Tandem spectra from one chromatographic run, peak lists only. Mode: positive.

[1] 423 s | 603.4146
143.1004 20
184.8861 15
196.9798 17
213.1889 17
265.9691 14
270.0910 14
322.8693 12
325.2232 13
339.2950 13
343.2291 12
353.6799 17
376.0737 11
382.9909 11
398.2448 19
557.3939 12
565.3098 11
601.5875 12
603.4064 100

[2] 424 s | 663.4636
147.1172 7
251.0459 8
307.1049 9
327.0785 44
328.0819 14
364.1697 7
383.1400 79
384.1435 23
439.2033 86
440.2063 37
441.2126 6
495.2650 100
496.2703 36
497.2613 11
551.3263 36
552.3300 29
607.3945 12
608.3898 11

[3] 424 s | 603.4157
109.1076 98
119.0800 88
129.9918 80
189.0582 90
219.1732 90
287.9687 78
294.7905 88
304.1725 96
312.8314 98
331.7705 78
334.3494 100
340.8991 84
431.3270 100
480.6696 100
510.3185 78
582.4789 100
600.7874 96
601.3534 86

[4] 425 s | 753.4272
94.0688 25
135.0019 20
167.0573 21
240.1916 23
406.1721 20
406.7298 21
418.9137 26
424.7719 25
425.3214 24
584.0219 21
661.4401 23
685.4291 100
686.4199 73
693.3463 29
709.3890 44
711.3672 23
711.5298 20
726.4673 20

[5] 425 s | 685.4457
147.1089 67
280.8530 72
342.8274 66
346.7914 66
355.2726 64
438.3034 84
481.2501 65
497.2733 100
514.2060 86
529.0747 66
545.7164 64
575.3627 66
607.3030 66
631.3542 82
639.4465 67
661.2814 66
671.2324 69
682.8638 71

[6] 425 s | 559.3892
103.0830 10
183.1125 6
195.1739 9
231.8809 9
243.1154 9
269.8164 8
275.9944 7
309.2966 7
322.6584 10
398.8290 12
426.3112 7
433.8729 7
437.7619 6
441.4760 11
506.2397 9
526.3177 8
556.2841 9
559.3815 100

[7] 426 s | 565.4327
135.1199 27
147.1210 20
158.9644 30
184.0995 24
184.8889 30
267.9920 21
273.1877 27
283.9467 25
292.1583 24
309.3071 36
382.0923 23
504.3115 22
523.2311 23
526.3680 34
545.3770 21
562.3260 22
563.3194 21
563.3781 100

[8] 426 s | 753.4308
94.0708 23
189.0472 17
228.1951 17
488.2042 20
516.1982 20
517.2252 17
559.1654 18
576.3514 20
638.2794 20
639.9398 17
656.3138 20
685.4283 100
686.4353 48
687.4503 29
709.3553 64
710.3766 30
711.3872 70
711.4472 27

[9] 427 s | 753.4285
132.9908 20
155.1757 19
231.9902 17
331.1476 28
423.2823 17
423.7798 23
439.2010 18
584.7634 17
684.4100 17
685.4341 100
686.4487 37
687.4446 23
688.4503 23
693.3240 27
709.3730 53
710.3806 18
711.3811 27
750.8033 17

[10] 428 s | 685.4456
161.0163 34
257.9390 37
373.3810 33
383.1549 35
384.1437 44
421.2801 37
441.2338 48
496.2706 100
497.2658 65
499.2917 33
528.1030 39
552.3495 35
553.3292 45
560.3854 35
592.5377 40
612.8290 37
676.6530 35
683.2863 35

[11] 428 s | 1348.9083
685.4338 100
686.4370 49
687.4417 12
688.4415 4

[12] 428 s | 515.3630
65.0372 53
91.0605 100
147.1139 38
195.8030 38
208.9530 41
250.2237 40
258.1596 59
262.8077 49
282.1355 58
305.2046 39
336.8034 41
358.9173 50
371.2458 55
380.7627 40
394.3584 54
454.3656 60
501.7362 50
513.3989 41

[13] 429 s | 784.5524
107.0695 19
109.8511 21
110.9972 24
118.0853 19
122.0968 100
123.0942 20
124.0871 20
125.0855 24
439.1996 21
442.9118 22
452.2982 25
470.9193 20
607.3875 42
629.2510 24
685.4364 32
686.4434 35
689.4803 22
781.5257 22

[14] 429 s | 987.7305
175.9526 18
255.9355 21
291.1966 19
323.1794 36
325.2679 91
326.1682 19
326.2789 48
327.1513 21
327.2367 33
327.2748 19
329.2054 18
329.2451 18
331.1439 25
535.7801 19
552.3337 19
685.4352 100
685.5872 19
686.4461 38

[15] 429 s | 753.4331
136.0981 22
254.0445 16
309.1323 16
399.2070 15
422.3102 17
424.7636 16
495.2745 15
607.4114 17
685.4301 100
686.2022 25
686.4352 58
687.4440 17
693.3314 23
703.4255 15
709.3807 43
711.3712 58
717.4836 16
751.5076 18

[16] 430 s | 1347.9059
685.4336 100
686.4365 47
687.4385 12

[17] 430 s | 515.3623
129.0719 70
159.1173 82
184.8886 75
185.8940 66
226.1549 63
232.0897 57
242.9133 63
256.2439 52
262.1622 52
381.3524 71
419.7486 70
428.2483 89
448.3181 100
470.3570 61
486.3407 59
490.2593 75
513.3615 73
513.4128 79

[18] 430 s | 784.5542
113.8415 19
122.0965 100
124.0867 29
158.9617 32
197.2115 22
274.0136 18
316.1806 21
324.3691 17
353.2305 18
375.2709 18
383.2905 19
409.0566 17
488.3882 17
495.2611 23
607.3811 39
647.2147 16
685.4296 45
686.4434 27

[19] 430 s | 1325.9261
203.0566 24
250.1633 28
439.2027 42
483.9296 26
495.2627 44
496.2694 58
497.2631 37
551.3231 100
552.3151 62
592.1779 25
592.3620 31
607.3937 95
608.3893 72
663.4435 70
664.4535 61
685.4460 31
686.4443 41
884.4647 34

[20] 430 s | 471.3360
124.0810 100
167.2192 46
172.0431 81
198.1125 83
225.8886 75
235.8586 54
268.2035 69
274.1191 67
286.2988 69
291.7804 83
296.1140 60
299.7762 46
308.2679 71
311.2980 94
361.7727 90
400.4000 63
414.2415 69
451.4969 62

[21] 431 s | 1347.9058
685.4348 100
686.4376 53
687.4384 13

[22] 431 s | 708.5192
98.9880 21
177.1398 22
289.9003 20
298.1316 22
374.9783 19
384.1568 20
406.9665 20
439.2003 70
440.1831 19
475.8119 19
495.2637 95
496.2725 51
551.3246 100
552.3279 36
607.3919 54
608.3920 24
664.4631 30
705.4974 36

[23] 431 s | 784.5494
93.0674 17
116.8900 13
122.0760 13
122.0972 100
123.0935 21
490.2289 12
495.2664 14
496.2769 12
551.3292 12
579.7151 12
607.4106 11
609.4283 14
663.4468 15
685.4285 17
685.4394 11
686.4262 23
747.3866 13
781.5414 13

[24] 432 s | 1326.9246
107.9691 16
123.1142 13
146.9978 13
371.1993 14
383.1350 13
423.1853 14
440.2030 23
484.2453 16
495.2664 57
551.3239 100
552.3320 39
553.4380 13
607.3932 58
608.3887 23
663.4576 95
664.4512 64
685.4219 16
995.3486 20

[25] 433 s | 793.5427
128.0814 35
130.1582 45
136.1112 43
149.0975 38
185.8916 41
223.0977 40
243.1433 42
485.7270 38
532.6423 47
551.3161 35
551.3474 41
685.4136 53
685.4445 97
685.5344 35
686.4424 100
735.4211 50
748.8132 43
789.4794 45

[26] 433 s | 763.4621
99.0930 22
102.0932 22
103.0648 29
217.9109 30
233.2193 23
273.1647 20
318.1979 22
434.7729 22
438.9120 28
469.9778 30
516.7591 20
608.4070 23
633.2359 20
685.4326 100
686.4265 87
687.4434 24
711.3970 21
759.4712 20

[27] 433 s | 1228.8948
132.9861 11
158.9594 10
182.8943 9
226.9478 12
283.1558 11
284.8194 11
332.0315 12
423.1773 10
565.4243 100
566.4249 54
567.4262 24
568.4482 11
568.6605 10
569.2064 13
685.4277 46
686.4255 30
740.9260 10
937.7418 10

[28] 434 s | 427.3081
107.9691 82
145.1001 80
162.9615 38
184.1163 90
196.9826 82
266.9958 84
267.1584 74
272.1129 66
299.2323 100
310.7718 84
311.1403 52
348.8901 58
367.1839 68
371.2300 82
383.2324 76
385.2260 92
416.7614 56
425.3869 78

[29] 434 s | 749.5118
90.0943 27
249.1635 27
260.9007 27
311.8253 32
333.0710 47
520.9797 33
645.4089 29
647.5952 29
685.4338 100
686.4430 80
686.4986 29
689.4691 27
695.3439 46
709.3795 56
709.8264 28
710.3834 69
711.3770 88
712.3853 44

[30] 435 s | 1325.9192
452.0981 10
468.5291 10
495.2597 64
496.2750 19
551.2256 10
551.3261 54
552.3307 22
591.9170 9
607.3892 73
608.3879 14
609.3940 16
663.4501 100
664.4555 43
664.5125 10
665.4305 14
685.4335 15
686.3943 11
819.5787 11

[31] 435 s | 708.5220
148.1198 29
352.6852 26
383.1416 44
439.2038 64
440.2148 27
495.2677 78
496.2701 79
500.1769 26
551.3190 64
552.3265 63
607.3862 40
608.3930 38
609.3994 32
659.8801 25
664.4719 38
687.4697 33
705.4800 100
706.4749 60

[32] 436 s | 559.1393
140.1587 72
185.8862 58
187.9734 100
297.9016 68
343.0192 60
357.0719 70
358.0655 79
416.2986 72
418.1362 60
427.4216 62
429.2876 64
443.8295 72
497.2789 66
515.2990 57
516.9811 79
556.4956 85
557.2800 94
557.3492 60

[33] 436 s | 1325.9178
155.0541 10
439.2036 17
440.1962 16
495.2680 66
496.2709 19
497.2999 10
551.3251 70
552.3326 34
553.3367 10
607.3906 85
608.3965 26
609.3923 14
663.4542 100
663.5651 12
664.4517 71
665.4477 21
666.4977 10
685.4542 14

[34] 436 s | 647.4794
197.9756 84
216.0026 78
247.8554 71
306.9001 90
325.0583 84
340.7670 69
379.1603 82
383.0691 67
439.1791 100
441.2378 84
489.2736 67
505.3089 69
557.8392 71
594.9769 90
609.4288 69
619.4488 67
632.9758 71
645.3994 69

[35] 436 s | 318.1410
78.9019 28
106.0504 21
114.0118 50
129.9556 39
133.0997 41
135.1015 27
136.0748 28
141.0208 100
143.0187 39
143.0886 21
144.0258 26
161.0868 24
177.1161 23
188.1071 21
199.1199 26
225.1448 23
274.0208 21
278.8387 33

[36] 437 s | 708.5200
221.1459 10
363.1753 17
383.1379 20
387.6989 9
439.1974 58
440.2044 27
495.2619 100
495.3109 16
496.2715 28
497.2515 13
551.3265 36
552.3299 12
607.3837 15
608.3981 13
663.4365 25
687.4778 16
705.4749 32
706.4675 14

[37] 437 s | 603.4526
117.0924 54
149.0246 56
171.1257 60
184.8889 60
218.0226 64
240.9603 72
363.1981 68
365.1884 84
428.6609 78
443.7622 82
491.8169 92
517.3611 76
560.0364 100
565.4424 64
597.6109 56
601.3583 66
601.4462 86
601.5048 62

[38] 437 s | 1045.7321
132.9172 7
188.0033 7
223.2047 7
283.0721 7
301.3052 7
383.2740 100
384.2784 27
384.4141 7
385.2451 9
385.2947 11
386.2933 7
495.2719 9
551.3358 11
552.3246 11
663.4698 9
664.4666 7
685.4381 22
686.4360 11

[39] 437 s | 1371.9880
205.0898 15
376.2977 19
384.1382 16
439.2081 15
444.9495 16
495.2644 43
551.3298 37
552.3192 24
553.3494 18
607.3903 67
654.0998 15
663.4521 100
664.4448 20
685.4370 17
708.5209 24
709.5133 24
711.3470 15
964.4169 22

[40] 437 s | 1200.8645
129.9850 15
229.1130 15
247.0538 14
302.1176 14
325.0833 14
397.0622 19
410.4189 13
485.4069 15
497.2032 13
512.0330 13
537.3914 100
537.9287 13
538.4025 45
539.3828 25
685.4365 53
686.4311 35
686.4432 19
687.4437 15

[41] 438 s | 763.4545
123.1187 33
184.8889 28
196.1846 41
236.8871 31
250.1637 28
283.2730 29
326.2722 33
353.2609 28
377.9907 31
479.2513 29
495.2711 33
552.3105 33
572.2543 29
592.2369 31
664.3182 31
678.5642 28
685.4427 100
686.4327 51

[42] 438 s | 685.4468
440.2030 72
496.2726 100
497.2755 70
609.3921 69

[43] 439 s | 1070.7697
94.0300 12
122.0631 11
178.1293 10
206.1494 20
236.1723 18
246.1535 11
250.1781 20
266.1623 12
311.9343 14
354.3202 12
405.2636 20
409.2262 13
413.3206 11
470.7115 11
495.2789 13
685.4326 100
686.4323 45
687.4464 19

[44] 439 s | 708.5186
209.0247 20
307.0945 24
383.1438 38
384.1383 40
415.8924 22
436.4427 19
439.2006 47
495.2649 100
496.2617 57
539.5638 19
551.3267 66
552.3279 33
607.3859 47
608.3892 36
663.4445 24
688.4899 28
705.4727 21
706.4637 25

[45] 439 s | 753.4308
94.0695 17
188.0087 20
247.1538 19
277.8092 17
439.2038 16
473.1674 16
551.3332 16
670.4383 20
685.4297 100
686.4357 63
687.4702 20
691.4094 17
693.3689 33
709.3692 47
710.3836 78
711.3829 56
712.3763 19
750.4943 17

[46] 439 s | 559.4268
111.1145 56
133.0870 53
200.9579 59
201.0200 100
249.1290 70
258.0634 67
269.0258 62
305.1556 56
307.1754 100
353.3057 56
449.4192 71
449.5035 68
461.2810 65
473.3457 58
483.6981 80
489.3129 59
493.3230 83
521.3387 100

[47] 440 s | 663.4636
147.1169 5
251.0462 11
307.1081 5
327.0775 37
363.1714 3
383.1398 63
384.1427 16
439.2021 76
440.2039 25
441.2066 5
495.2640 100
496.2675 33
497.2734 6
551.3265 47
552.3279 28
553.3309 6
607.3869 23
608.3905 12

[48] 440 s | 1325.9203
383.1374 5
439.1982 19
440.2083 7
495.2627 89
496.2657 33
497.2871 6
551.3256 83
552.3291 27
553.3299 13
607.3876 100
608.3932 48
609.4147 7
663.4510 97
663.5305 7
664.4556 46
664.5726 7
665.4616 18
666.4690 5

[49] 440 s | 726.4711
685.4334 100
686.4364 50
687.4370 12

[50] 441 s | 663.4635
251.0460 9
307.1070 6
327.0782 23
328.0797 9
363.1645 3
383.1398 42
384.1429 16
439.2015 59
440.2045 18
441.2075 4
495.2643 100
496.2658 26
497.2768 6
551.3254 42
552.3270 17
553.3327 5
607.3900 15
608.3954 6

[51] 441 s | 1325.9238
278.0745 6
398.8167 6
421.0751 6
439.2056 11
495.2632 58
496.2671 25
551.3251 76
552.3299 35
553.3255 8
607.3875 64
608.3876 30
609.3978 14
663.4551 100
663.5316 6
664.4575 47
664.5554 6
665.4625 18
666.4595 8

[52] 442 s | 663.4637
147.1160 4
251.0455 6
307.1085 4
327.0768 34
328.0809 6
383.1396 69
384.1449 16
439.2022 99
440.2031 22
441.2056 5
495.2651 100
496.2675 35
497.2658 4
551.3270 41
552.3297 17
553.3316 3
607.3856 12
608.3895 8

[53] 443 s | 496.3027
128.9342 63
191.1877 73
207.1728 81
222.0494 85
267.1779 77
269.7967 44
273.1218 63
289.7885 58
298.8640 69
317.0237 100
387.8947 54
408.7753 67
428.0016 52
476.3678 75
487.5182 73
489.4008 60
493.3008 56
493.3362 48

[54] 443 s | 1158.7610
107.9650 4
226.9592 5
232.0232 5
474.3104 4
475.3041 5
495.3452 5
495.4604 4
496.2910 100
497.2969 34
542.8234 5
608.4019 5
625.7851 5
629.6347 4
685.3221 4
685.4355 78
686.4392 48
687.4459 18
688.4398 5

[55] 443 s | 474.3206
113.8947 12
129.8783 13
153.0210 12
167.0907 13
250.0621 100
251.0574 19
306.1253 28
307.1227 21
362.1867 41
363.1869 22
377.2015 12
384.1564 13
407.3319 12
419.2572 15
420.2793 12
454.2674 12
471.3610 37
472.3493 20

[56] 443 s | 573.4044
95.0808 79
128.9749 81
164.0737 82
241.1981 86
309.0899 61
326.3619 67
331.1797 77
345.2009 56
355.1374 67
371.0881 74
386.1641 65
408.7914 63
443.4560 89
481.9487 82
570.3796 91
570.4224 89
570.8777 100
571.7066 60

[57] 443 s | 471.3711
73.8736 38
105.0749 32
122.8956 32
162.1292 43
169.9871 38
174.0318 35
175.0138 42
186.0869 45
191.1849 38
230.0900 35
246.1566 39
250.0660 100
306.1276 69
362.1857 81
375.1903 31
407.2837 30
416.1927 36
418.2500 31

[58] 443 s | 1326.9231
383.1329 6
439.1975 15
440.2057 9
495.2645 99
496.2723 32
497.2857 8
525.7150 8
551.3279 98
551.3899 7
552.3329 49
553.3329 16
593.3076 6
607.3873 100
608.3915 38
609.3910 16
663.4506 82
664.4512 84
665.4623 12

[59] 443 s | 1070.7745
164.1081 6
165.1104 5
195.1154 5
206.1477 7
220.1682 8
221.1750 15
236.1591 8
250.1761 12
251.1798 6
266.1738 10
362.2956 7
404.2528 7
407.3310 5
685.4323 100
686.4392 53
687.4397 16
688.4345 5
688.4433 5

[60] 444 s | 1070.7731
94.0242 5
206.1527 5
220.1633 5
220.9061 6
221.1718 13
236.1604 5
250.1770 21
251.1763 6
266.1690 14
307.0569 5
407.3242 5
408.2547 4
494.3845 5
685.4392 100
686.4362 34
687.4302 14
688.4389 7
749.0963 12

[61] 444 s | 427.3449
134.0946 60
176.0079 87
197.1279 85
226.9430 82
246.2191 67
248.1028 73
281.0931 100
282.2756 98
311.2773 60
337.1026 60
342.1459 89
356.3612 56
363.7633 49
369.2501 69
377.1320 56
390.7419 67
406.2040 53
425.2063 64

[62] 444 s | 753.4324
94.0642 25
299.1635 17
317.0380 17
551.8474 17
591.3555 17
608.1222 18
647.4247 17
655.3297 22
685.4346 100
686.4303 55
693.3304 24
694.3320 36
709.3800 73
710.3848 40
711.3776 35
712.3839 32
727.9699 18
749.9899 16

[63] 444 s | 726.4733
685.4349 100
686.4373 44
687.4393 11

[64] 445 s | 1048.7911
215.9585 8
383.2220 11
383.3113 100
384.2667 10
384.3076 52
385.2938 10
385.3203 11
440.2180 11
495.2610 14
496.2704 15
497.2805 10
607.3882 14
608.3940 10
663.4354 12
664.4510 10
681.9381 8
685.4268 32
686.4452 20

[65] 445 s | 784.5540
95.9952 7
107.0738 11
110.8819 7
122.0961 100
123.0938 42
124.0865 9
439.1973 11
452.2872 8
452.3154 11
495.2718 12
496.2535 7
551.3416 7
552.3204 7
607.4071 15
608.4027 7
663.4490 9
685.4283 22
686.4226 7

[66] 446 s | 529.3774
103.1336 64
122.9222 89
143.0219 80
149.1340 84
158.9611 93
198.1353 82
237.1170 82
248.1625 76
248.2534 62
275.0859 91
301.1153 91
304.0858 67
317.1445 80
329.1258 91
434.2711 100
445.0084 67
509.7747 67
527.4189 78

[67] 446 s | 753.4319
94.0641 13
107.0921 13
259.7801 17
397.0821 13
521.2436 13
607.4061 19
653.3133 30
678.2948 13
685.4315 100
686.4376 69
687.4370 20
694.4380 15
695.3521 36
709.3795 70
710.3795 40
711.3781 47
712.3918 60
751.4870 13

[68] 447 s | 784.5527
106.0653 8
107.0748 6
122.0966 100
122.1268 7
123.0929 24
124.0861 15
125.0919 6
306.8964 7
340.7777 6
370.2221 5
383.1381 5
439.2071 10
452.3026 15
495.2569 14
496.2566 7
551.3345 9
607.3904 9
685.4361 10

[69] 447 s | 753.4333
94.0635 29
305.2216 21
396.4435 20
648.4281 24
653.3086 22
685.4366 100
686.4312 81
687.4479 28
691.9169 25
693.3461 23
694.3457 34
695.3312 29
709.3815 81
710.3860 65
711.3801 81
712.3689 38
750.1805 20
751.0257 24

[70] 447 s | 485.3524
72.0968 18
101.1322 36
133.1054 67
158.9945 93
187.1119 64
226.1611 71
278.8086 65
320.8340 42
357.9484 44
401.7037 69
439.3497 62
442.2874 42
458.1912 60
466.3044 53
482.6568 65
483.0154 100
483.2560 53
483.3873 93

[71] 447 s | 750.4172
214.9623 13
447.1577 15
596.9004 13
632.4476 13
648.4564 13
654.3203 15
677.3141 20
685.4343 100
686.4311 35
687.4296 17
693.3474 19
695.3465 16
696.3288 17
709.3745 83
710.3864 35
711.3768 68
712.3777 34
748.7748 13

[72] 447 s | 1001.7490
253.0269 8
337.1007 27
338.1720 7
339.2870 100
340.2348 8
340.2973 17
341.2566 12
343.2844 10
440.1845 7
495.2664 16
496.2596 9
551.3325 11
552.3318 10
607.3913 24
663.4485 18
665.4687 8
685.4336 32
686.4409 24

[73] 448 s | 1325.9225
383.1346 4
419.4026 4
439.2046 23
495.2645 89
496.2665 32
497.2692 10
551.3249 100
552.3284 36
553.3378 22
554.3353 4
607.3894 79
608.3891 39
609.3865 11
663.4515 67
664.4524 36
665.4510 8
666.4723 4
685.4382 6

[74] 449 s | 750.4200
239.8678 11
422.2279 10
607.3727 9
631.4440 9
648.4161 11
671.5932 11
685.4368 100
686.4388 35
693.3487 28
694.3546 10
695.3477 10
696.3248 10
709.3730 60
709.5084 10
710.3766 36
711.3769 38
712.3779 32
721.3692 11

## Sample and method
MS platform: maXis
Preparation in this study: Stock compounds (10 mM DMSO) pooled per row into methanol, diluted to 10 µM; Kinetex C18 column, 7 min water-acetonitrile gradient with 0.1% formic acid; Bruker maXis qTOF, positive ESI, data-dependent MS/MS.
Sample: run type: standard; extract: methanol; dose: 10 µM
Project: NIH Pharmacologically Active Library
